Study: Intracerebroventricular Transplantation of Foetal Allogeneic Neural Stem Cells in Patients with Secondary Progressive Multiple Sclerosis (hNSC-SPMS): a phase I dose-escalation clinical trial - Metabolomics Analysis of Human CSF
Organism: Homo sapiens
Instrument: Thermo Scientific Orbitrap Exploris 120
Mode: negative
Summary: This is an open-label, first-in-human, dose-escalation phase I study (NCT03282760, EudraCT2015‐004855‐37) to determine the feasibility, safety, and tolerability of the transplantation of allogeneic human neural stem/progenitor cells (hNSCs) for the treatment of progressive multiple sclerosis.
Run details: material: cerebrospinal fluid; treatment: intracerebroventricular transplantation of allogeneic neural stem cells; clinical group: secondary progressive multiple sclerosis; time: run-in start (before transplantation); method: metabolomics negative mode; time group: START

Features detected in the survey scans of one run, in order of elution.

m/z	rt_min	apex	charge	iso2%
96.9697	0.86	1.7e5	-	-
94.9251	0.86	1.1e5	-	-
184.9680	0.86	8.2e4	-	-
76.9590	0.87	7.8e4	-	-
180.0666	0.89	1.2e6	1	-
151.0262	0.89	5.1e5	-	-
135.0313	0.89	2.7e5	-	-
262.0697	0.89	1.5e5	-	-
202.0486	0.89	8.1e4	-	-
243.0623	0.90	7.8e5	1	-
131.0714	0.90	2.7e5	-	-
279.0390	0.90	2.6e5	-	-
281.0360	0.90	1.1e5	-	-
212.0904	0.90	4.2e5	1	-
170.0799	0.90	2.3e5	-	-
198.0748	0.90	1.3e5	-	-
252.0829	0.90	1.2e5	-	-
188.0460	0.90	1.0e5	-	-
87.0452	0.90	8.1e4	-	-
136.8917	0.92	3.3e5	-	-
101.0608	0.92	1.1e5	-	-
96.9601	0.93	1.7e5	-	-
134.8947	0.95	1.0e6	-	-
194.9059	0.96	5.5e5	-	-
135.8948	0.96	1.1e5	-	-
195.9059	0.96	8.2e4	-	-
96.9601	0.99	1.6e5	-	-
84.9907	1.00	1.9e5	-	-
193.9631	1.01	8.3e4	-	-
267.0735	1.03	8.8e4	-	-
91.0221	1.04	1.2e5	-	-
97.0408	1.05	7.5e4	-	-
98.0248	1.06	1.7e5	-	-
172.9942	1.06	9.7e4	-	-
164.0717	1.06	1.4e5	-	-
68.0142	1.07	1.6e5	-	-
129.0558	1.07	6.5e5	1	-
92.9280	1.10	1.4e5	-	-
83.0251	1.11	4.1e5	-	-
93.0207	1.13	1.0e5	-	-
174.9547	1.13	9.5e4	-	-
92.9281	1.14	1.4e5	-	-
91.0221	1.14	1.2e5	-	-
96.9601	1.14	1.9e5	-	-
96.9601	1.19	1.8e5	-	-
126.9647	1.20	5.2e5	-	-
164.0718	1.20	9.4e5	-	-
165.0751	1.23	1.1e5	-	-
116.9725	1.24	1.4e5	-	-
161.0126	1.24	7.1e4	-	-
312.8229	1.24	6.8e4	-	-
93.0207	1.25	1.2e5	-	-
176.9811	1.25	1.2e5	-	-
91.0221	1.26	1.2e5	-	-
241.0181	1.26	7.0e4	-	-
75.0088	1.27	1.5e5	-	-
117.0044	1.27	6.8e4	-	-
74.0248	1.28	2.2e5	-	-
98.0248	1.28	1.8e5	-	-
144.9993	1.28	1.1e5	-	-
115.0514	1.28	9.4e4	-	-
118.9270	1.28	8.2e4	-	-
100.9337	1.28	6.7e4	-	-
103.0401	1.29	2.3e5	-	-
114.9341	1.29	1.3e5	-	-
163.8404	1.29	1.2e5	-	-
75.0088	1.29	2.1e5	-	-
68.0142	1.29	1.4e5	-	-
159.0150	1.30	5.1e5	1	-
91.0221	1.30	1.0e5	-	-
86.0248	1.31	1.0e5	-	-
334.9770	1.32	7.0e4	-	-
98.0248	1.33	1.8e5	-	-
134.8947	1.33	1.8e5	-	-
287.0110	1.33	1.4e5	-	-
301.0267	1.33	2.0e5	-	-
97.0408	1.33	7.0e4	-	-
343.0372	1.34	1.3e5	-	-
91.0221	1.34	9.4e4	-	-
189.0074	1.35	3.9e5	-	-
236.9923	1.35	2.8e5	-	-
172.9942	1.35	4.4e5	-	-
117.9287	1.36	3.0e5	-	-
184.0102	1.36	8.1e4	-	-
120.0316	1.37	2.3e5	-	-
98.0248	1.37	1.8e5	-	-
329.0217	1.38	9.2e4	-	-
216.8538	1.39	7.4e4	-	-
155.0018	1.41	1.2e5	-	-
176.9811	1.42	1.1e5	-	-
335.9748	1.42	7.6e4	-	-
124.0404	1.42	6.7e4	-	-
188.0132	1.43	1.5e5	-	-
222.9767	1.43	1.1e5	-	-
91.0221	1.46	1.0e5	-	-
91.0221	1.47	1.1e5	-	-
112.9857	1.47	1.3e5	-	-
96.9601	1.48	1.7e5	-	-
74.0248	1.49	2.0e5	-	-
112.9857	1.49	1.3e5	-	-
91.0221	1.51	1.1e5	-	-
174.9924	1.52	1.6e5	-	-
91.0221	1.52	1.0e5	-	-
96.9601	1.53	1.6e5	-	-
74.0248	1.54	2.0e5	-	-
96.9601	1.57	1.4e5	-	-
97.0408	1.59	6.7e4	-	-
94.9806	1.59	9.4e4	-	-
161.0456	1.60	2.2e5	-	-
75.0088	1.60	1.7e5	-	-
134.8947	1.61	1.6e5	-	-
165.8374	1.63	1.1e5	-	-
176.9819	1.63	8.6e4	-	-
75.0088	1.65	2.0e5	-	-
126.9647	1.66	4.5e5	-	-
254.9973	1.73	1.3e5	-	-
317.9768	1.73	1.1e5	-	-
283.0287	1.74	4.9e5	1	15
316.9790	1.74	9.0e4	-	-
365.0316	1.74	7.2e4	-	-
344.9990	1.74	6.7e4	-	-
172.9942	1.74	4.6e5	-	-
269.0130	1.74	3.4e5	1	14
120.0316	1.74	2.2e5	-	-
351.0160	1.74	7.4e4	-	-
199.0071	1.74	7.2e4	-	-
134.0473	1.75	1.8e5	-	-
188.9718	1.75	1.4e5	-	-
359.0148	1.76	9.0e4	-	-
221.9580	1.76	3.2e5	1	-
247.1187	1.76	1.4e5	-	-
241.0830	1.76	1.1e5	-	-
284.9907	1.76	8.1e4	-	-
202.9874	1.77	6.8e5	-	-
202.0289	1.77	3.3e5	-	-
91.0221	1.77	1.3e5	-	-
299.0064	1.77	1.2e5	-	-
238.9689	1.77	9.4e4	-	-
109.0408	1.77	7.6e4	-	-
106.0411	1.77	7.3e4	-	-
236.9713	1.77	6.4e5	-	-
177.9682	1.77	3.5e5	-	-
220.9602	1.77	1.8e5	-	-
174.9547	1.77	1.5e5	-	-
201.1132	1.77	8.4e4	-	-
303.9612	1.77	6.9e4	-	-
151.0432	1.78	1.5e5	-	-
271.0701	1.78	1.4e5	-	-
85.0295	1.78	1.4e5	-	-
345.0942	1.78	1.3e5	-	-
375.1660	1.78	1.0e5	-	-
222.9556	1.78	7.6e4	-	-
331.0788	1.78	7.0e4	-	-
83.0251	1.78	2.4e5	-	-
158.9392	1.78	1.4e5	-	-
430.0327	1.78	3.3e5	-	-
432.0298	1.78	2.2e5	-	-
126.9051	1.78	1.6e5	-	-
199.0976	1.78	1.1e5	-	-
157.0871	1.79	4.2e5	1	-
261.1344	1.79	2.4e5	-	-
213.9638	1.79	1.4e5	-	-
165.8374	1.79	1.1e5	-	-
163.8404	1.79	1.1e5	-	-
185.0278	1.79	1.0e5	-	-
176.9501	1.79	6.7e4	-	-
212.0484	1.79	3.7e5	-	-
214.0455	1.79	1.3e5	-	-
360.2391	1.79	1.3e5	-	-
171.0483	1.79	1.1e5	-	-
151.0402	1.79	8.1e4	-	-
541.2657	1.79	7.4e4	-	-
302.9633	1.79	7.0e4	-	-
188.0107	1.80	3.9e5	-	-
178.0669	1.80	2.4e5	-	-
207.0121	1.80	1.8e5	-	-
213.0256	1.80	1.7e5	-	-
168.9894	1.80	8.6e5	-	-
186.0561	1.80	8.2e5	-	-
212.9792	1.80	4.2e5	-	-
227.0413	1.80	2.7e5	-	-
149.0096	1.80	2.3e5	-	-
287.1501	1.80	1.6e5	-	-
168.0197	1.80	1.6e5	-	-
183.0047	1.80	1.5e5	-	-
169.0870	1.80	1.4e5	-	-
142.0663	1.80	1.3e5	-	-
213.0153	1.80	9.6e4	-	-
159.1027	1.81	5.6e5	-	-
183.1027	1.81	4.7e5	-	-
185.0747	1.81	2.9e5	-	-
215.1289	1.81	2.7e5	-	-
165.0557	1.81	1.3e5	-	-
213.1133	1.81	7.5e4	-	-
221.0820	1.81	1.2e6	-	-
214.1449	1.81	4.6e5	-	-
192.0826	1.81	2.6e5	-	-
91.0220	1.81	1.2e5	-	-
275.1500	1.81	7.7e4	-	-
162.0197	1.82	1.8e5	-	-
